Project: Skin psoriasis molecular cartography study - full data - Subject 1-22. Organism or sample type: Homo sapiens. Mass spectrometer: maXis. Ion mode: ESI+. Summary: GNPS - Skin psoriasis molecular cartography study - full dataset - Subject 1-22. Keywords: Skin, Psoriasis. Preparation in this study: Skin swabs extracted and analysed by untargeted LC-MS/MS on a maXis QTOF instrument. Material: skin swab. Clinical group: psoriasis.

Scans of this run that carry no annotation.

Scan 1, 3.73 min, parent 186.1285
163.113 : 100, 186.129 : 79, 181.126 : 23, 145.103 : 11, 164.116 : 10, 96.967 : 6, 79.025 : 6, 161.103 : 5, 77.005 : 5, 158.018 : 4, 165.941 : 4, 131.082 : 4, 95.018 : 4, 123.117 : 4, 183.129 : 4, 116.068 : 3, 107.081 : 3

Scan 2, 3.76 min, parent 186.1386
163.112 : 100, 164.109 : 21, 127.088 : 18, 89.040 : 17, 181.120 : 12, 145.107 : 11, 97.990 : 11, 119.978 : 11, 181.072 : 9

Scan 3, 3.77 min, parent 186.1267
163.114 : 100, 181.123 : 49, 164.119 : 19, 79.026 : 13, 145.107 : 12, 177.017 : 8, 133.098 : 8, 134.015 : 7, 162.937 : 5, 136.951 : 5, 127.044 : 4

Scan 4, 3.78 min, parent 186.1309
163.114 : 100, 186.129 : 85, 181.125 : 46, 145.102 : 31, 164.113 : 11, 121.060 : 9, 117.068 : 7, 107.049 : 7, 127.098 : 7, 114.967 : 7, 141.093 : 6, 157.077 : 6, 113.043 : 5, 82.043 : 5, 182.118 : 5, 153.949 : 4, 181.949 : 4, 155.089 : 3

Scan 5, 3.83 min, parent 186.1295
163.113 : 100, 186.130 : 53, 181.126 : 41, 182.128 : 13, 164.113 : 11, 145.104 : 9, 144.090 : 7, 99.064 : 6, 109.068 : 6, 127.093 : 6, 115.060 : 5, 128.095 : 5, 160.084 : 5, 167.068 : 5, 169.082 : 5, 167.128 : 4, 163.940 : 4, 180.959 : 3

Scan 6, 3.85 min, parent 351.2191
290.877 : 100, 121.063 : 77, 105.069 : 70, 198.048 : 66, 349.201 : 56, 237.944 : 52, 331.958 : 52, 274.155 : 48, 249.114 : 30, 321.200 : 30, 333.296 : 25, 335.260 : 21, 243.001 : 19

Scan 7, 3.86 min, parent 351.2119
351.213 : 100, 349.194 : 13, 167.089 : 10, 205.123 : 9, 316.036 : 9, 205.165 : 7, 187.091 : 7, 341.244 : 7, 313.176 : 7, 222.845 : 6, 249.144 : 6, 203.103 : 6, 331.289 : 6, 273.165 : 5, 111.080 : 5, 315.176 : 5, 101.062 : 5, 267.179 : 4

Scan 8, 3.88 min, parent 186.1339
163.114 : 100, 181.130 : 19, 145.101 : 13, 99.061 : 7, 123.083 : 7, 120.043 : 7, 181.999 : 7, 128.099 : 4

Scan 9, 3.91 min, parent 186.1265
163.114 : 100, 186.130 : 92, 181.122 : 28, 164.119 : 17, 145.104 : 14, 107.051 : 6, 127.089 : 5, 162.005 : 5, 154.064 : 5, 135.025 : 4, 109.066 : 4, 128.086 : 3, 135.084 : 3, 95.016 : 3, 117.977 : 3, 144.085 : 3, 177.018 : 3, 163.042 : 3

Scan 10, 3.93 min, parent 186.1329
163.113 : 100, 186.130 : 63, 181.124 : 20, 145.100 : 12, 169.129 : 7, 97.106 : 5, 163.161 : 5, 162.101 : 5, 138.990 : 5, 164.118 : 5, 95.088 : 4, 169.074 : 4, 89.033 : 4, 165.111 : 4, 115.054 : 3, 121.062 : 3, 77.002 : 3, 181.005 : 3

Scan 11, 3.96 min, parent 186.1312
163.115 : 100, 186.131 : 71, 181.124 : 35, 145.104 : 21, 164.120 : 18, 182.126 : 17, 79.020 : 7, 99.062 : 6, 75.030 : 6, 89.043 : 5, 169.118 : 5, 93.069 : 5, 165.122 : 5, 127.092 : 4, 117.935 : 4, 161.097 : 4, 149.096 : 4, 163.933 : 4

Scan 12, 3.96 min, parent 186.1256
186.130 : 100, 163.113 : 81, 181.124 : 37, 164.113 : 20, 145.104 : 20, 127.093 : 18, 182.122 : 11, 111.048 : 7, 119.975 : 6, 80.983 : 6, 99.065 : 5, 93.067 : 5, 180.008 : 5, 75.030 : 4, 128.100 : 4, 97.008 : 4, 167.136 : 3, 183.117 : 3

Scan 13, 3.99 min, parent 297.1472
279.134 : 100, 237.082 : 32, 139.077 : 21, 295.186 : 21, 238.101 : 19, 287.101 : 18, 237.051 : 18, 256.987 : 18, 99.081 : 17, 223.064 : 17, 236.122 : 17, 281.175 : 17, 219.076 : 16, 288.969 : 15, 95.047 : 14, 177.061 : 14, 280.145 : 13, 241.087 : 12

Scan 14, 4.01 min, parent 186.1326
163.114 : 100, 186.130 : 77, 181.122 : 30, 145.101 : 12, 164.115 : 11, 182.124 : 6, 146.107 : 6, 181.947 : 5, 127.096 : 4, 121.070 : 4, 161.096 : 3, 99.063 : 3, 155.069 : 3, 173.024 : 3, 95.016 : 3, 109.095 : 3, 162.816 : 2, 79.022 : 2

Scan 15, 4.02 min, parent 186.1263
163.114 : 100, 181.124 : 58, 164.118 : 17, 127.090 : 12, 182.122 : 12, 77.003 : 6, 183.131 : 5, 122.068 : 5, 146.960 : 5, 95.085 : 4, 97.044 : 4, 121.076 : 4, 103.044 : 4, 76.030 : 4, 79.020 : 3, 145.106 : 3, 163.002 : 3, 146.101 : 3

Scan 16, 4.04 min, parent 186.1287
163.114 : 100, 186.131 : 70, 181.126 : 37, 127.093 : 8, 103.056 : 7, 145.100 : 7, 182.121 : 6, 164.114 : 5, 89.041 : 5, 167.080 : 4, 181.948 : 4, 163.937 : 2

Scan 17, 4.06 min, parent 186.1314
163.113 : 100, 186.130 : 85, 181.124 : 21, 164.114 : 4, 107.054 : 4, 182.127 : 4, 127.093 : 3, 153.057 : 3, 170.114 : 3, 163.087 : 3, 75.026 : 2, 145.102 : 2, 93.038 : 2, 158.120 : 2, 125.097 : 2, 149.130 : 2

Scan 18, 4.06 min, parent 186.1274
163.115 : 100, 186.130 : 83, 181.125 : 48, 145.108 : 10, 164.117 : 9, 127.096 : 5, 182.136 : 4, 95.019 : 3, 153.955 : 3, 105.068 : 3, 128.091 : 3, 181.976 : 2, 181.949 : 2

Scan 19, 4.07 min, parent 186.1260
163.114 : 100, 186.129 : 63, 181.125 : 33, 164.116 : 9, 182.126 : 5, 128.097 : 4, 75.025 : 3, 99.067 : 3, 127.087 : 3, 98.046 : 3, 95.039 : 3, 125.115 : 2, 97.102 : 2, 145.103 : 2

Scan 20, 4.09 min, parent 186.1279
163.113 : 100, 186.131 : 55, 181.125 : 28, 164.114 : 8, 145.101 : 7, 127.092 : 5, 182.126 : 5, 79.020 : 5, 93.035 : 3, 153.009 : 2, 128.957 : 2, 121.067 : 2, 168.138 : 2, 126.961 : 2

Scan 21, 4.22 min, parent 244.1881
226.177 : 100, 226.209 : 18, 163.146 : 15, 244.187 : 15, 227.165 : 14, 95.088 : 11, 198.181 : 11, 124.114 : 10, 220.047 : 10, 228.013 : 8, 186.147 : 8, 190.153 : 7, 183.974 : 4

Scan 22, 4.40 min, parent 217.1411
217.140 : 100, 153.102 : 41, 127.110 : 41, 171.130 : 33, 173.081 : 30, 214.012 : 28, 97.104 : 27

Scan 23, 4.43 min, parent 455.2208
455.223 : 100, 211.091 : 19, 453.255 : 9, 120.082 : 8, 433.236 : 7, 203.978 : 7, 130.097 : 7, 245.137 : 7, 186.067 : 7, 283.128 : 6, 295.182 : 6, 319.011 : 6, 439.262 : 5, 239.088 : 5, 288.926 : 5, 319.229 : 5, 453.049 : 5, 418.223 : 5

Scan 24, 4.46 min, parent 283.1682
283.164 : 100, 107.048 : 58, 189.125 : 21, 133.059 : 13, 173.043 : 8, 175.030 : 8, 185.149 : 7, 246.149 : 6, 281.103 : 6, 177.128 : 5, 183.146 : 5, 266.168 : 5

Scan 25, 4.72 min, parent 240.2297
240.229 : 100, 155.094 : 11, 199.030 : 6

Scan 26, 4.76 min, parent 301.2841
301.280 : 100, 240.229 : 77, 241.234 : 25, 224.007 : 12, 245.086 : 11, 299.184 : 10, 205.205 : 10, 202.952 : 8, 267.174 : 8, 163.073 : 8, 109.100 : 7, 254.241 : 7, 267.138 : 6, 299.287 : 6, 157.089 : 6, 228.124 : 6, 254.077 : 5, 183.169 : 4

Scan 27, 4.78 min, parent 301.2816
301.285 : 100, 240.230 : 99, 241.233 : 34, 254.249 : 15, 93.068 : 14, 283.183 : 14, 217.073 : 14, 127.072 : 12, 299.005 : 11, 183.787 : 6, 277.231 : 3

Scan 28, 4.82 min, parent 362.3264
362.321 : 100, 256.254 : 29, 300.278 : 15, 165.050 : 12, 227.094 : 8, 358.122 : 7, 237.104 : 7, 302.152 : 7, 346.239 : 7, 263.125 : 7, 126.050 : 5, 254.236 : 5, 346.285 : 5, 257.260 : 5, 239.248 : 4, 277.896 : 2

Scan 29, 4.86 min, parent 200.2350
200.234 : 100, 138.137 : 9, 175.984 : 9, 181.078 : 9, 153.976 : 7, 125.066 : 7, 182.084 : 6

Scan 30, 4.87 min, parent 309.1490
309.145 : 100, 179.069 : 25, 161.091 : 24, 147.044 : 24, 179.089 : 23, 243.112 : 23, 213.088 : 22, 107.051 : 20, 235.078 : 19, 181.095 : 19, 229.092 : 19, 163.076 : 18, 197.059 : 18, 255.095 : 18, 155.085 : 17, 169.060 : 16, 265.071 : 16, 249.129 : 16

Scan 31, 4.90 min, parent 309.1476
309.144 : 100, 123.042 : 20, 244.100 : 19, 237.105 : 16, 157.103 : 15, 252.071 : 15, 121.105 : 14, 143.049 : 14, 198.076 : 14, 277.117 : 13, 233.044 : 13, 147.076 : 12, 168.019 : 12, 171.079 : 11, 167.107 : 11, 187.070 : 11, 267.097 : 11, 186.093 : 10

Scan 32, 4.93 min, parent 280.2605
280.261 : 100, 278.244 : 12, 251.243 : 9, 261.049 : 9, 243.208 : 7, 245.142 : 7, 223.156 : 7, 251.200 : 7, 278.204 : 7, 250.248 : 6, 248.228 : 6, 262.253 : 5, 251.049 : 5, 261.186 : 5, 216.156 : 4, 149.099 : 4

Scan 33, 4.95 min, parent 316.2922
280.262 : 100, 298.271 : 33, 281.260 : 32, 250.248 : 27, 278.244 : 15, 214.223 : 10, 109.098 : 9, 263.234 : 8, 262.246 : 8, 297.223 : 8, 260.242 : 6, 314.169 : 6, 97.102 : 6, 231.092 : 6, 132.072 : 5, 244.180 : 5, 201.126 : 5, 279.258 : 5

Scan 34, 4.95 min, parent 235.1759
86.099 : 100, 214.047 : 31, 199.171 : 28, 188.135 : 24, 216.082 : 21, 179.104 : 13, 206.103 : 12, 82.923 : 4

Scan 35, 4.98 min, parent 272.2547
254.248 : 100, 272.257 : 76, 255.248 : 34, 224.249 : 27, 233.072 : 18, 110.100 : 17, 183.166 : 16, 254.132 : 16, 113.055 : 11, 236.229 : 11, 237.222 : 11, 254.295 : 11, 255.155 : 11, 265.204 : 11, 161.135 : 10, 230.121 : 9, 261.040 : 6

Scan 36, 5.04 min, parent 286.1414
286.140 : 100, 135.040 : 16, 267.202 : 13, 207.130 : 13, 177.012 : 12, 221.182 : 12, 202.055 : 9, 202.970 : 6, 201.058 : 5, 160.878 : 3, 201.091 : 2

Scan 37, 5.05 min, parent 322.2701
322.270 : 100, 249.109 : 11, 305.132 : 11, 301.062 : 8, 263.076 : 8, 263.128 : 8, 269.028 : 8, 320.232 : 8, 219.173 : 7, 304.294 : 7, 196.980 : 7, 179.140 : 7, 291.879 : 7, 305.029 : 6, 286.056 : 6, 169.826 : 4

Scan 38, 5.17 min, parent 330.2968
294.282 : 100, 312.292 : 57, 264.264 : 35, 276.266 : 24, 313.293 : 20, 271.981 : 19, 295.282 : 18, 288.030 : 17, 274.251 : 16, 165.113 : 16, 227.201 : 16, 284.012 : 16, 311.227 : 15, 249.256 : 13, 114.064 : 13, 292.260 : 12, 155.102 : 12, 277.222 : 11

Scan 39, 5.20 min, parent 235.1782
86.096 : 100, 120.092 : 25, 216.966 : 25, 189.130 : 20, 231.928 : 18, 232.875 : 11

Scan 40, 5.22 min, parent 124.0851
124.086 : 100, 124.035 : 21, 123.059 : 9, 123.087 : 5

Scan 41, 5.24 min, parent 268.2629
211.107 : 100, 131.091 : 78, 223.203 : 63, 240.937 : 62, 248.241 : 55, 238.246 : 47, 266.102 : 38

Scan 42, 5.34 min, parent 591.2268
247.058 : 100, 327.157 : 57, 205.054 : 51, 203.105 : 49, 137.057 : 29, 400.082 : 24, 201.088 : 23, 248.066 : 22, 265.103 : 21, 265.063 : 20, 424.482 : 19, 206.050 : 18, 175.073 : 17, 177.052 : 17, 135.112 : 16, 555.334 : 15, 547.257 : 14, 185.113 : 13

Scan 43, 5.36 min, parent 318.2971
318.299 : 100, 302.190 : 13, 99.039 : 12, 235.043 : 12, 173.083 : 10, 197.191 : 10, 301.308 : 9, 303.287 : 9, 316.249 : 8, 106.130 : 7, 282.275 : 6, 230.252 : 4, 199.098 : 4

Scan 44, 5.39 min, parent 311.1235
311.124 : 100, 161.096 : 26, 169.121 : 23, 205.138 : 20, 228.088 : 17, 177.090 : 16, 296.153 : 11, 256.078 : 8, 267.198 : 7, 97.063 : 4

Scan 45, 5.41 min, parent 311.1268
311.124 : 100, 109.099 : 29, 253.143 : 23, 125.097 : 22, 265.220 : 20, 271.016 : 12, 309.122 : 6, 203.054 : 4

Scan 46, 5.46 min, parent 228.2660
228.268 : 100, 186.004 : 12, 211.112 : 9, 83.088 : 8, 209.153 : 6, 213.234 : 6, 145.932 : 5, 163.961 : 5, 211.089 : 3, 169.079 : 2

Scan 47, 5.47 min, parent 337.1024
337.102 : 100, 335.221 : 27, 265.134 : 21, 177.125 : 18, 247.112 : 17, 302.181 : 16, 303.138 : 13, 331.204 : 13, 313.159 : 8, 149.133 : 8, 293.208 : 7

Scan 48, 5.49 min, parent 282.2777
282.276 : 100, 107.084 : 10, 253.276 : 8, 252.264 : 7, 219.207 : 6, 236.030 : 6, 171.114 : 6, 121.969 : 5, 264.276 : 5, 265.251 : 4, 141.052 : 4, 211.192 : 3

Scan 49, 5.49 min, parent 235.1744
235.177 : 100, 86.100 : 16, 119.047 : 15, 231.929 : 9, 135.084 : 6, 207.050 : 6

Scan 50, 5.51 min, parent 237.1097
119.048 : 100, 237.109 : 26, 120.050 : 13, 173.106 : 10, 187.081 : 8, 101.058 : 7, 163.147 : 7, 127.147 : 7, 197.056 : 7, 212.996 : 6, 193.081 : 5

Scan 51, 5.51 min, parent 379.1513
379.155 : 100, 377.228 : 13, 87.081 : 12, 357.190 : 8, 256.232 : 8, 225.150 : 8, 359.181 : 8, 321.157 : 7, 339.954 : 7, 294.039 : 6, 363.212 : 6, 371.979 : 5, 303.234 : 4, 231.140 : 3, 361.779 : 3, 336.298 : 2

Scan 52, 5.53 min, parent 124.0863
124.086 : 100, 106.075 : 8

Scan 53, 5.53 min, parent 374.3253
255.227 : 100, 256.231 : 11, 237.112 : 9, 238.105 : 6, 206.124 : 5, 227.124 : 4, 201.122 : 4, 225.135 : 3, 313.128 : 3, 314.294 : 3, 321.267 : 3, 240.027 : 2

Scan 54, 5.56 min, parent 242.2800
90.977 : 100, 205.909 : 87, 219.062 : 71, 166.157 : 59, 177.977 : 56

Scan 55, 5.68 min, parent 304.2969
304.300 : 100, 91.054 : 11, 212.235 : 7, 213.242 : 3, 236.203 : 1, 227.108 : 1, 264.996 : 1, 245.075 : 1, 240.935 : 1, 169.157 : 1, 273.224 : 1, 210.158 : 1

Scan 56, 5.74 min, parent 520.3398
520.335 : 100, 104.109 : 32, 184.072 : 30, 177.087 : 25, 433.949 : 21, 256.123 : 21, 214.941 : 20, 199.088 : 20, 262.145 : 20, 337.133 : 17, 232.118 : 17, 465.228 : 17, 503.336 : 16, 222.083 : 15, 165.017 : 14, 390.183 : 14, 502.082 : 14, 436.220 : 14

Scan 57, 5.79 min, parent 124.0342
124.033 : 100, 113.963 : 32

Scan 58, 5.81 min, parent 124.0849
124.087 : 100, 124.035 : 16

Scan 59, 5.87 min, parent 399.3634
296.293 : 100, 297.297 : 23, 298.303 : 3

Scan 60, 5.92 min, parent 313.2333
313.231 : 100, 279.238 : 11, 119.087 : 9, 207.137 : 8, 223.065 : 8, 295.219 : 8, 253.877 : 5

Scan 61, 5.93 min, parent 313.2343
313.232 : 100, 168.040 : 17, 221.186 : 11, 295.225 : 10, 265.164 : 10, 282.988 : 10, 270.065 : 9, 170.121 : 9, 279.239 : 8, 189.112 : 8, 212.125 : 6, 311.194 : 6, 296.244 : 5, 141.054 : 4

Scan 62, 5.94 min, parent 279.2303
279.229 : 100, 261.218 : 26, 95.087 : 21, 123.116 : 19, 224.179 : 15, 137.133 : 13, 163.146 : 13, 209.145 : 12, 111.108 : 9, 121.099 : 9, 223.179 : 9, 197.153 : 9, 96.092 : 8, 148.115 : 8, 164.146 : 8, 187.146 : 8, 220.105 : 8, 181.127 : 7

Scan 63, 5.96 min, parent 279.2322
187.142 : 100, 205.084 : 90, 109.097 : 87, 174.134 : 86, 111.084 : 76, 218.040 : 68, 177.125 : 65, 205.156 : 62, 113.092 : 58, 149.130 : 58, 95.084 : 56, 177.013 : 53, 97.990 : 49, 93.072 : 48, 149.024 : 45, 261.225 : 43, 179.144 : 42, 277.212 : 38

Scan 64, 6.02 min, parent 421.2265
341.266 : 100, 421.222 : 14, 342.266 : 12, 217.116 : 6, 154.110 : 6, 163.109 : 5, 317.656 : 5, 179.096 : 5, 403.254 : 4, 342.327 : 4, 381.063 : 4, 123.042 : 4, 315.215 : 4, 342.186 : 4, 341.419 : 2, 419.309 : 2, 343.352 : 2

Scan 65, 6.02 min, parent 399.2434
283.262 : 100, 319.281 : 18, 320.282 : 7, 296.290 : 5, 152.098 : 4, 133.083 : 3, 334.012 : 3, 282.171 : 2, 283.194 : 2, 321.300 : 2, 362.980 : 2

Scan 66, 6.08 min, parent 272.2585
254.238 : 100, 270.316 : 50, 153.023 : 50, 211.209 : 41, 133.096 : 33, 154.153 : 17

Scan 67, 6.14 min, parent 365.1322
365.129 : 100, 109.106 : 17, 363.214 : 15, 214.167 : 14, 263.129 : 12, 265.139 : 11, 319.158 : 11, 347.255 : 10, 267.238 : 10, 363.244 : 7, 175.131 : 6, 319.269 : 4, 189.107 : 4

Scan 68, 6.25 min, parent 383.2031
383.198 : 100, 381.309 : 11, 125.029 : 11, 295.133 : 10, 240.234 : 9, 265.247 : 9, 89.062 : 9, 158.961 : 8, 301.203 : 8, 209.121 : 8, 366.311 : 7, 238.995 : 6, 183.100 : 6, 327.148 : 6, 323.136 : 5, 184.100 : 5, 160.971 : 5, 301.139 : 5

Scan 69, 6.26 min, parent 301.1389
301.137 : 100, 196.055 : 12, 197.186 : 10, 191.106 : 9, 174.052 : 8, 111.079 : 7, 281.113 : 6, 223.939 : 5, 197.037 : 5, 146.861 : 2

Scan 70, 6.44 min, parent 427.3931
324.325 : 100, 427.392 : 24, 325.328 : 22, 309.275 : 3, 326.327 : 3

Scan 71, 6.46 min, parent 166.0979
166.096 : 100, 124.087 : 17, 143.993 : 12, 102.966 : 10, 148.086 : 6

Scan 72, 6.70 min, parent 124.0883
124.087 : 100, 124.038 : 13, 123.047 : 6, 123.079 : 5

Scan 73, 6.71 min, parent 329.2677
237.224 : 100, 255.230 : 93, 219.214 : 56, 311.258 : 48, 257.245 : 37, 97.098 : 36, 220.219 : 34, 107.090 : 33, 271.215 : 33, 301.169 : 32, 138.133 : 32, 313.271 : 32, 205.122 : 31, 238.219 : 30, 327.167 : 27, 149.129 : 27, 293.047 : 26, 217.193 : 25

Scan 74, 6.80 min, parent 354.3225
331.301 : 100, 354.317 : 81, 115.088 : 12, 313.296 : 10, 314.305 : 8, 203.162 : 8, 291.111 : 8, 311.169 : 8, 237.181 : 7, 175.109 : 7, 222.059 : 7, 349.317 : 6, 161.103 : 6, 132.088 : 6, 350.328 : 5, 332.304 : 4, 337.290 : 4, 313.170 : 2
